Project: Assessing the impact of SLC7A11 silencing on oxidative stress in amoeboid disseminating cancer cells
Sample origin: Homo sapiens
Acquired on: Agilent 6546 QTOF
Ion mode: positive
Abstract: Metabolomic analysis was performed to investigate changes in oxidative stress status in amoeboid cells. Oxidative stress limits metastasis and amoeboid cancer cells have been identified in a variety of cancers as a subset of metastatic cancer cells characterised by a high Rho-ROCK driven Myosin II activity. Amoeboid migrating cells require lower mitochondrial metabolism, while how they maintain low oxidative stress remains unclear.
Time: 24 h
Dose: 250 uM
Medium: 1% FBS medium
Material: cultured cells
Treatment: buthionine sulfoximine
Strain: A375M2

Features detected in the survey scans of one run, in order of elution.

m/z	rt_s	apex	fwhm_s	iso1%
396.888	804	5.0e3	29	-
372.150	804	4.6e3	7	-
1277.917	804	4.3e3	18	-
676.748	804	4.2e3	51	-
313.087	805	6.5e3	5	-
1278.048	805	4.2e3	17	-
331.213	806	7.4e3	5	-
221.188	808	9.9e3	10	-
610.803	808	5.0e3	24	-
376.890	808	4.5e3	80	-
338.155	809	7.4e3	4	-
224.905	809	4.6e3	91	-
626.762	810	4.1e3	7	-
258.880	811	8.5e3	217	-
290.116	812	6.7e3	5	-
588.824	812	5.4e3	16	-
394.851	812	5.0e3	195	-
289.119	813	5.0e3	4	-
306.178	815	1.2e4	5	-
344.134	815	7.0e3	5	-
190.085	816	9.7e3	5	-
315.175	816	9.2e3	10	-
236.908	816	4.5e3	35	-
196.915	817	5.3e3	12	-
1135.918	818	4.1e3	8	-
160.041	819	1.6e4	5	-
335.101	819	7.9e3	7	-
176.069	820	1.2e4	6	-
376.892	820	4.1e3	8	-
416.834	821	4.2e3	84	-
485.166	822	1.8e4	5	34
507.148	822	8.3e3	6	-
446.215	823	1.7e4	5	29
419.084	823	4.4e3	57	-
320.158	825	6.9e3	5	-
387.233	825	4.4e3	11	-
450.807	826	6.7e3	138	-
478.806	826	5.6e3	46	-
398.129	827	1.8e4	5	-
459.254	827	5.8e3	10	-
410.817	827	4.7e3	36	-
311.267	829	8.8e3	7	-
136.930	829	4.1e3	102	-
503.278	831	7.1e3	10	-
172.205	833	6.8e3	6	-
610.803	833	4.9e3	43	-
427.277	834	6.9e3	4	-
226.178	834	5.2e3	4	-
547.304	834	4.4e3	8	-
266.171	835	2.2e4	5	-
117.930	835	5.6e3	126	-
1136.161	835	4.2e3	6	-
362.238	836	4.3e3	93	-
525.284	837	4.4e3	30	-
1136.046	838	4.4e3	24	-
304.872	838	4.3e3	16	-
478.806	840	6.2e3	123	-
196.915	841	6.3e3	5	-
471.180	842	1.0e4	5	-
420.207	845	7.8e3	5	-
176.979	848	4.2e3	108	-
311.101	849	7.3e3	5	-
648.751	850	4.8e3	57	-
263.124	851	7.5e3	6	-
462.840	852	5.3e3	175	-
341.154	852	4.3e3	25	-
247.204	854	4.7e3	13	-
447.289	857	1.9e4	16	28
304.885	858	8.5e3	202	-
202.215	859	1.6e4	6	-
396.890	859	4.3e3	11	-
356.325	861	5.3e3	6	-
654.767	861	4.5e3	75	-
214.926	862	8.9e3	30	-
427.191	862	5.1e3	4	-
235.203	862	4.8e3	13	-
588.821	864	4.1e3	38	-
536.279	865	1.6e4	5	38
514.297	865	6.2e3	5	-
453.185	866	4.2e3	4	-
453.377	867	4.6e3	4	-
589.449	868	1.9e4	5	50
360.272	869	9.3e3	4	-
611.430	869	5.7e3	5	-
304.298	870	1.1e4	12	23
682.764	870	4.1e3	29	-
235.129	872	6.1e3	11	-
608.231	874	2.3e4	5	38
626.241	874	1.8e4	5	42
664.195	874	5.1e3	5	-
710.193	874	4.5e3	4	-
336.175	875	9.3e3	5	-
643.268	875	8.8e3	5	44
332.598	875	4.4e3	5	-
437.236	877	4.9e3	8	-
455.185	878	9.9e3	5	-
281.097	878	7.2e3	5	-
496.336	878	6.4e3	44	39
197.127	879	5.8e3	7	-
279.129	879	5.3e3	6	-
